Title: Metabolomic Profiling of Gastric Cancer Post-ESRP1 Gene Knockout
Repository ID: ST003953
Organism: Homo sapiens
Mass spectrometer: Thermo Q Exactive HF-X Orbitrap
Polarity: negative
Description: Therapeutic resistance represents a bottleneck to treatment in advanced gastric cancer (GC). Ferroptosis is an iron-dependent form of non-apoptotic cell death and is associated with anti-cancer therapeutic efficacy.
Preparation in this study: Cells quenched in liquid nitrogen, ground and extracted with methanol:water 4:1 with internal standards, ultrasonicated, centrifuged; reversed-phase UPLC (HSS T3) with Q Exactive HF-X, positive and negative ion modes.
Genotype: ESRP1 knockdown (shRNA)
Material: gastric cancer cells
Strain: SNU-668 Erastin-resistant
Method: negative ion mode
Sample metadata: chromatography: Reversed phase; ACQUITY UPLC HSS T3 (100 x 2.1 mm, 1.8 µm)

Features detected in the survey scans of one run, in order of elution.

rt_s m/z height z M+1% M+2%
42 148.9667 4.7e5 - - -
42 246.9443 3.2e5 - - -
42 345.0103 3.0e5 - - -
42 606.1025 3.0e5 - - -
42 237.0018 1.3e6 - - -
42 224.9567 1.2e6 - - -
42 622.9897 4.4e5 - - -
43 213.8887 2.1e6 - - -
43 620.0191 7.0e5 - - -
43 122.8931 5.6e5 - - -
43 194.9725 4.4e5 - - -
43 282.9156 3.8e5 - - -
43 283.0685 2.8e5 - - -
43 146.9696 1.3e6 - - -
43 157.8621 1.2e6 - - -
43 742.0672 9.0e5 1 26 -
43 159.8592 5.9e5 - - -
43 196.8942 4.6e5 - - -
43 201.0251 4.0e5 - - -
43 231.0982 4.0e5 - - -
43 138.9200 3.8e5 - - -
43 293.0450 2.8e5 - - -
44 322.0441 2.6e6 - - -
44 215.8858 1.3e6 - - -
44 291.0570 7.1e5 - - -
44 208.9736 6.8e5 - - -
44 266.9418 5.8e5 - - -
44 134.0462 3.3e5 - - -
44 238.9990 5.4e5 - - -
44 132.8668 4.7e5 - - -
44 638.9637 4.0e5 - - -
44 404.0137 4.0e5 - - -
44 320.9964 3.0e5 - - -
45 347.0394 1.8e6 - - -
45 112.0223 4.7e5 - - -
45 178.9197 4.1e5 - - -
45 244.9681 3.2e5 - - -
45 179.0553 2.7e6 - - -
45 384.0321 1.5e6 - - -
45 420.0086 8.3e5 - - -
45 482.0090 7.0e5 - - -
45 115.0198 6.2e5 - - -
45 463.9907 4.6e5 - - -
45 404.0532 4.5e5 - - -
45 90.0107 4.4e5 - - -
45 114.9330 4.0e5 - - -
45 203.0135 3.6e5 - - -
45 313.0516 3.0e5 - - -
46 162.9561 3.1e6 - - -
46 217.0115 2.4e6 1 10 -
46 225.0623 1.1e6 - - -
46 71.0127 9.7e5 - - -
46 231.9990 7.9e5 - - -
46 247.0307 6.6e5 - - -
46 192.9754 6.3e5 - - -
46 616.9817 5.6e5 - - -
46 231.9671 5.5e5 - - -
46 258.9965 5.1e5 - - -
46 400.0057 4.5e5 - - -
46 448.0172 4.0e5 - - -
46 388.0135 3.9e5 - - -
46 254.9762 3.5e5 - - -
46 228.0985 3.3e5 - - -
46 422.0062 3.3e5 - - -
46 233.9962 3.3e5 - - -
46 602.0119 2.8e5 - - -
46 344.0319 2.1e6 - - -
46 386.0167 9.7e5 - - -
46 401.9902 7.3e5 - - -
46 171.9461 7.2e5 - - -
46 426.0353 5.8e5 - - -
46 293.9993 4.2e5 - - -
46 403.9864 3.9e5 - - -
46 261.0728 3.2e5 - - -
46 241.9733 3.1e5 - - -
47 99.9247 1.5e6 - - -
47 269.0254 3.1e5 - - -
47 112.8950 4.0e5 - - -
47 188.9490 3.3e5 - - -
48 172.9850 5.0e5 - - -
48 305.0033 3.7e5 - - -
49 191.0190 9.1e5 - - -
49 363.0344 3.9e5 - - -
49 698.0775 3.7e5 - - -
49 129.0183 3.2e5 - - -
49 135.0351 3.1e5 - - -
49 157.0109 3.1e6 1 6 -
49 214.0481 6.2e5 - - -
49 760.0774 4.3e5 - - -
49 662.1009 1.3e6 - - -
49 247.0447 6.5e5 - - -
49 167.0203 3.6e5 - - -
50 446.0600 3.1e5 - - -
51 173.0924 9.8e5 - - -
51 720.0594 5.7e5 - - -
51 663.1042 3.8e5 - - -
51 576.0292 3.8e5 - - -
51 80.9738 3.6e6 - - -
52 244.1300 6.3e5 - - -
52 201.9673 3.5e5 - - -
52 252.9453 6.3e5 - - -
53 185.9932 1.6e6 - - -
53 181.0360 3.3e5 - - -
53 164.0112 2.9e5 - - -
53 92.0243 2.6e6 1 6 -
53 192.9892 2.0e6 - - -
53 136.0273 1.3e6 - - -
53 286.9249 1.3e6 - - -
53 250.9481 1.1e6 - - -
53 203.0181 7.2e5 - - -
53 194.9863 6.3e5 - - -
53 266.9222 6.2e5 - - -
53 304.8959 5.8e5 - - -
53 302.8988 5.4e5 - - -
53 187.9903 5.4e5 - - -
53 233.0078 5.1e5 - - -
53 247.9938 5.0e5 - - -
53 254.9900 4.9e5 - - -
53 290.9193 4.4e5 - - -
53 268.9194 4.2e5 - - -
53 154.8799 3.2e5 - - -
54 140.0109 1.2e6 - - -
54 288.9222 1.1e6 - - -
54 312.9485 6.1e5 - - -
54 208.9633 4.9e5 - - -
54 372.1044 4.4e5 - - -
54 226.0118 4.0e5 - - -
54 102.9557 2.9e6 - - -
54 112.9845 3.5e6 - - -
54 91.0186 6.1e5 - - -
54 260.9772 3.1e5 - - -
55 118.0499 7.3e5 - - -
55 160.0607 4.5e5 - - -
56 228.0638 1.5e6 - - -
56 130.0500 2.7e6 - - -
56 152.0343 2.8e5 - - -
57 333.0937 2.5e6 1 14 -
57 263.0396 2.9e5 - - -
58 115.0026 2.0e6 - - -
58 188.0557 4.0e5 - - -
58 217.1189 9.1e5 - - -
58 270.9848 6.6e5 - - -
58 219.0131 4.9e5 - - -
59 210.9813 5.5e5 - - -
59 377.0332 4.2e5 - - -
59 214.0213 3.3e5 - - -
59 130.0499 3.1e6 - - -
59 249.0028 7.7e5 - - -
59 188.9992 4.2e5 - - -
59 132.9453 2.3e6 - - -
59 108.0192 1.5e6 - - -
60 176.9742 3.5e5 - - -
60 152.0225 1.3e6 - - -
61 132.9453 2.9e6 - - -
61 361.0885 4.4e5 - - -
61 104.0342 9.6e5 - - -
61 280.0350 6.0e5 - - -
61 99.0077 5.0e5 - - -
61 311.0495 3.7e5 - - -
61 174.9772 8.8e5 - - -
61 152.0342 5.1e5 - - -
61 236.9778 4.4e5 - - -
61 360.1408 2.8e5 - - -
62 341.0387 3.5e6 - - -
62 289.0676 3.0e6 1 13 -
62 82.9708 1.6e6 - - -
62 200.0558 7.0e5 - - -
62 73.0284 6.9e5 - - -
62 301.0205 3.0e5 - - -
62 111.0189 3.7e6 - - -
62 110.0237 2.9e6 1 6 -
62 306.0579 1.1e6 - - -
62 135.8938 6.2e5 - - -
62 462.0030 4.5e5 - - -
62 400.0025 4.1e5 - - -
62 122.0237 4.1e5 - - -
62 415.9763 3.0e5 - - -
62 342.0437 3.1e6 - - -
62 140.0343 5.0e5 - - -
63 131.0452 1.8e6 - - -
63 240.0510 1.5e6 - - -
63 440.0210 3.9e5 - - -
63 111.0189 3.2e6 - - -
63 358.0178 1.1e6 - - -
63 231.0983 4.5e5 - - -
63 112.8949 3.6e5 - - -
63 276.8839 3.0e5 - - -
63 132.0292 2.4e6 - - -
63 217.0825 5.0e5 - - -
63 216.0428 4.4e5 - - -
63 343.0474 3.8e5 - - -
63 284.0410 3.2e5 - - -
63 80.9738 3.6e6 - - -
63 302.0515 3.2e6 - - -
63 295.9835 3.8e5 - - -
63 313.9547 2.8e5 - - -
64 145.0609 1.5e6 - - -
64 248.0537 7.3e5 - - -
64 315.9989 5.0e5 - - -
64 336.8870 3.6e5 - - -
